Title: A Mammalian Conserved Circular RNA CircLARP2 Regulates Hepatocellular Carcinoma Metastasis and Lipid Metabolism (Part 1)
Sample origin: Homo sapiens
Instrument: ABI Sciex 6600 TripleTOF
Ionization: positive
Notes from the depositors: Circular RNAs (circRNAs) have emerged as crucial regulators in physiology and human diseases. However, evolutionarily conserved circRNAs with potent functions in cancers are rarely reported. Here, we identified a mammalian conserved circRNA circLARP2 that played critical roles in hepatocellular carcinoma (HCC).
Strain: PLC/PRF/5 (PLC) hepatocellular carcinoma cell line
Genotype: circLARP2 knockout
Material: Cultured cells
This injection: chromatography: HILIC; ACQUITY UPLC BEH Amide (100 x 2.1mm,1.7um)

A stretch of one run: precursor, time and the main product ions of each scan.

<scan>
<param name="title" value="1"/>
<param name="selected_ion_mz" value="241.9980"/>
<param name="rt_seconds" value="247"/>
<moz>84.771 85.026 173.084</moz>
<h>20 100 20</h>
</scan>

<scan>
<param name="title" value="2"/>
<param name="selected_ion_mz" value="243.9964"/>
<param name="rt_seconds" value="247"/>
<moz>40.963 85.028 112.058 226.054</moz>
<h>100 34 7 7</h>
</scan>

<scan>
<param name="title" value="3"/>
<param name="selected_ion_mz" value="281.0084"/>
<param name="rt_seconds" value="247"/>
<moz>40.960 84.908 151.026</moz>
<h>50 100 50</h>
</scan>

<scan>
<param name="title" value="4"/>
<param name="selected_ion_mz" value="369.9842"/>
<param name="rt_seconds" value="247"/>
<moz>188.075 242.004</moz>
<h>22 100</h>
</scan>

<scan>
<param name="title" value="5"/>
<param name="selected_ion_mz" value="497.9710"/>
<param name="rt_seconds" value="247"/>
<moz>88.037 166.938 166.950 241.238 241.996 243.011 313.271</moz>
<h>7 7 29 7 100 7 7</h>
</scan>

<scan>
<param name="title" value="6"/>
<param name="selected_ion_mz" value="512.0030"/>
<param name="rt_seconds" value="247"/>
<moz>133.084 176.880 211.043 241.993 242.007 262.996 265.035 270.106 281.003 281.017 290.953 308.980 308.995 309.059 512.007</moz>
<h>8 8 25 44 33 8 8 17 17 8 8 100 17 17 8</h>
</scan>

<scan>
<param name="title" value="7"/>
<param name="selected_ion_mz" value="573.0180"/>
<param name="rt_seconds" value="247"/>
<moz>166.947 242.000 313.261 313.278</moz>
<h>4 100 4 5</h>
</scan>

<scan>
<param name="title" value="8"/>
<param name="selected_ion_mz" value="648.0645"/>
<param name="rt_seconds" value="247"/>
<moz>241.998 445.036</moz>
<h>100 9</h>
</scan>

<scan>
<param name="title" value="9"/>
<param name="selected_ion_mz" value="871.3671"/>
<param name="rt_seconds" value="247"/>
<moz>178.861 241.985 242.002 242.022 518.946 723.111 868.672 868.706 871.371</moz>
<h>3 6 9 3 6 3 3 3 100</h>
</scan>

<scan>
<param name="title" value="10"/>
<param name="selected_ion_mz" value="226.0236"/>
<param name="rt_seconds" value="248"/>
<moz>118.059 146.050</moz>
<h>100 100</h>
</scan>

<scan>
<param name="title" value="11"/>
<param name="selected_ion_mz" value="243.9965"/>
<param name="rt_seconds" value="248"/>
<moz>40.962</moz>
<h>100</h>
</scan>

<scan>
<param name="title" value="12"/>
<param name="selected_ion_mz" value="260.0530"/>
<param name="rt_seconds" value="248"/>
<moz>260.055</moz>
<h>100</h>
</scan>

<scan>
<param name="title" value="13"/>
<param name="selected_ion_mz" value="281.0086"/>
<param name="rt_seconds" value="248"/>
<moz>84.914</moz>
<h>100</h>
</scan>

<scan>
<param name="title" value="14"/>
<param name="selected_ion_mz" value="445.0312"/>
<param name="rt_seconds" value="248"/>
<moz>242.004</moz>
<h>100</h>
</scan>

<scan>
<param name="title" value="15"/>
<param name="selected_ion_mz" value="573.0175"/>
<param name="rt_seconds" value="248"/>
<moz>241.996</moz>
<h>100</h>
</scan>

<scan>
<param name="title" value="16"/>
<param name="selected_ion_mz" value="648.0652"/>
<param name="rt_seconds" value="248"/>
<moz>241.998 445.039</moz>
<h>100 6</h>
</scan>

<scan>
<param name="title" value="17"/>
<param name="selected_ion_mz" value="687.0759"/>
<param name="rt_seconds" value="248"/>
<moz>241.998 281.010 445.033 484.049</moz>
<h>65 100 3 15</h>
</scan>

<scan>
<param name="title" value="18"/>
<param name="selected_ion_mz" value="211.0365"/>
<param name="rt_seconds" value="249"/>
<moz>112.897 112.907 118.058 142.063 146.058</moz>
<h>100 50 50 50 50</h>
</scan>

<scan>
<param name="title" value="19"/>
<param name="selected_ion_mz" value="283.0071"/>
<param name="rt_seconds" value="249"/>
<moz>40.962 86.909</moz>
<h>100 13</h>
</scan>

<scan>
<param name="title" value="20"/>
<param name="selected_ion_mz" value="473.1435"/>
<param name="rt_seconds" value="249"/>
<moz>211.036 241.998 251.948 269.810 270.117</moz>
<h>100 64 5 5 71</h>
</scan>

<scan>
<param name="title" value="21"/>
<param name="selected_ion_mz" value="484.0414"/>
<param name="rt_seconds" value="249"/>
<moz>242.000 281.008</moz>
<h>39 100</h>
</scan>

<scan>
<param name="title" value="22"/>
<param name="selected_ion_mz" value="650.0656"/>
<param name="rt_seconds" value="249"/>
<moz>241.998 243.000 243.996 445.039 447.039</moz>
<h>100 12 68 3 11</h>
</scan>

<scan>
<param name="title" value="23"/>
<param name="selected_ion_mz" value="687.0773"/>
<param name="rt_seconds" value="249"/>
<moz>241.998 281.006 445.042 484.040</moz>
<h>65 100 3 19</h>
</scan>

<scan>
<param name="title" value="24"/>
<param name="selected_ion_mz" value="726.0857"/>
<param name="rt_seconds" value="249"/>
<moz>241.991 281.010 484.046 523.052 726.077</moz>
<h>16 100 14 16 4</h>
</scan>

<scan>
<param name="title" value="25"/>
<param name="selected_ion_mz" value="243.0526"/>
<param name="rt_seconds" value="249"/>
<moz>104.101 104.111 126.055 138.046 138.058</moz>
<h>67 100 33 33 67</h>
</scan>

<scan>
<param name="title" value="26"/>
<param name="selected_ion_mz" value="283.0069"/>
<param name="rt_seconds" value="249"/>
<moz>40.961 86.905 86.914</moz>
<h>100 8 8</h>
</scan>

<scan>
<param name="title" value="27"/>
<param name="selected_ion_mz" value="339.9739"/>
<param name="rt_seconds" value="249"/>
<moz>241.991</moz>
<h>100</h>
</scan>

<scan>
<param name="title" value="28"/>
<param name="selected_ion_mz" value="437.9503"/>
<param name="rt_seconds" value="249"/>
<moz>136.944 241.996</moz>
<h>3 100</h>
</scan>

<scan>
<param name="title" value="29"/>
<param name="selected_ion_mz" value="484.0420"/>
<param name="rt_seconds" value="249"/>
<moz>242.004 281.008</moz>
<h>26 100</h>
</scan>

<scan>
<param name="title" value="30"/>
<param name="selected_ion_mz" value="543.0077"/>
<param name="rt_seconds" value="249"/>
<moz>241.996</moz>
<h>100</h>
</scan>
